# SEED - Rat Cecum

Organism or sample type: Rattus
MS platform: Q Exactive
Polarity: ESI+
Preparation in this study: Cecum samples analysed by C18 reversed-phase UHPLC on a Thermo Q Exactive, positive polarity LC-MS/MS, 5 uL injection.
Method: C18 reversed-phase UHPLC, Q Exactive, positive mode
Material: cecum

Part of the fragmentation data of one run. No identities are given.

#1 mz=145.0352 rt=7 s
n | m/z (Th) | Relative intensity
---: | ---: | ---:
1 | 84.9597 | 105
2 | 97.0076 | 90
3 | 121.9661 | 114
4 | 122.0192 | 999

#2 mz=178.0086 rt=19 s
n | m/z (Th) | Relative intensity
---: | ---: | ---:
1 | 56.9652 | 249
2 | 62.9821 | 831
3 | 84.9598 | 999
4 | 102.9702 | 271
5 | 133.0172 | 96
6 | 151.0282 | 236
7 | 160.9823 | 370
8 | 161.0123 | 339
9 | 172.9520 | 409
10 | 178.0089 | 574

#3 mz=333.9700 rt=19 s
n | m/z (Th) | Relative intensity
---: | ---: | ---:
1 | 57.0847 | 50
2 | 79.8848 | 53
3 | 84.0809 | 91
4 | 105.9515 | 59
5 | 142.9482 | 77
6 | 164.9301 | 999
7 | 206.7899 | 59
8 | 214.0063 | 893
9 | 333.9657 | 156

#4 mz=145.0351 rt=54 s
n | m/z (Th) | Relative intensity
---: | ---: | ---:
1 | 62.9294 | 36
2 | 84.9597 | 102
3 | 97.0075 | 96
4 | 118.0650 | 327
5 | 121.9660 | 116
6 | 122.0191 | 999

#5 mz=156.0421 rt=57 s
n | m/z (Th) | Relative intensity
---: | ---: | ---:
1 | 72.9373 | 809
2 | 73.9378 | 85
3 | 74.0965 | 94
4 | 90.9476 | 152
5 | 113.9636 | 914
6 | 114.9652 | 179
7 | 115.9634 | 197
8 | 131.9740 | 424
9 | 132.9764 | 69
10 | 156.0419 | 999

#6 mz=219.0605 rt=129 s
n | m/z (Th) | Relative intensity
---: | ---: | ---:
1 | 53.9801 | 16
2 | 62.9821 | 88
3 | 64.9709 | 16
4 | 106.1221 | 17
5 | 133.0234 | 171
6 | 149.0185 | 168
7 | 219.0602 | 999

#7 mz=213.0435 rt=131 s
n | m/z (Th) | Relative intensity
---: | ---: | ---:
1 | 56.9653 | 593
2 | 71.0497 | 55
3 | 84.9600 | 101
4 | 88.0760 | 90
5 | 143.0015 | 354
6 | 161.0123 | 999
7 | 163.0276 | 73
8 | 179.0232 | 231
9 | 205.0749 | 68
10 | 213.0445 | 309

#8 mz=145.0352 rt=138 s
n | m/z (Th) | Relative intensity
---: | ---: | ---:
1 | 62.9293 | 60
2 | 78.9971 | 25
3 | 84.9598 | 65
4 | 97.0074 | 80
5 | 103.9556 | 35
6 | 104.0089 | 24
7 | 121.9660 | 312
8 | 122.0191 | 999

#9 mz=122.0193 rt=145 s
n | m/z (Th) | Relative intensity
---: | ---: | ---:
1 | 62.9294 | 85
2 | 72.9374 | 107
3 | 78.9971 | 41
4 | 79.0180 | 12
5 | 90.9476 | 45
6 | 97.0076 | 253
7 | 99.0033 | 38
8 | 100.0241 | 16
9 | 116.9660 | 85
10 | 122.0192 | 999

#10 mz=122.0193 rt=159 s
n | m/z (Th) | Relative intensity
---: | ---: | ---:
1 | 62.9294 | 107
2 | 72.9374 | 115
3 | 79.0179 | 20
4 | 80.9452 | 17
5 | 90.9476 | 48
6 | 97.0076 | 271
7 | 99.0032 | 31
8 | 100.0242 | 19
9 | 116.9661 | 68
10 | 122.0192 | 999

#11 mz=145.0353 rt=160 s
n | m/z (Th) | Relative intensity
---: | ---: | ---:
1 | 62.9294 | 67
2 | 78.9975 | 22
3 | 84.9597 | 51
4 | 97.0076 | 91
5 | 103.9555 | 51
6 | 104.0090 | 24
7 | 121.9661 | 345
8 | 122.0192 | 999

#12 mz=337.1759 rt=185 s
n | m/z (Th) | Relative intensity
---: | ---: | ---:
1 | 79.9027 | 59
2 | 111.0553 | 127
3 | 140.1872 | 58
4 | 165.1016 | 58
5 | 194.1180 | 111
6 | 219.1479 | 78
7 | 226.0157 | 61
8 | 319.1653 | 93
9 | 337.1755 | 999
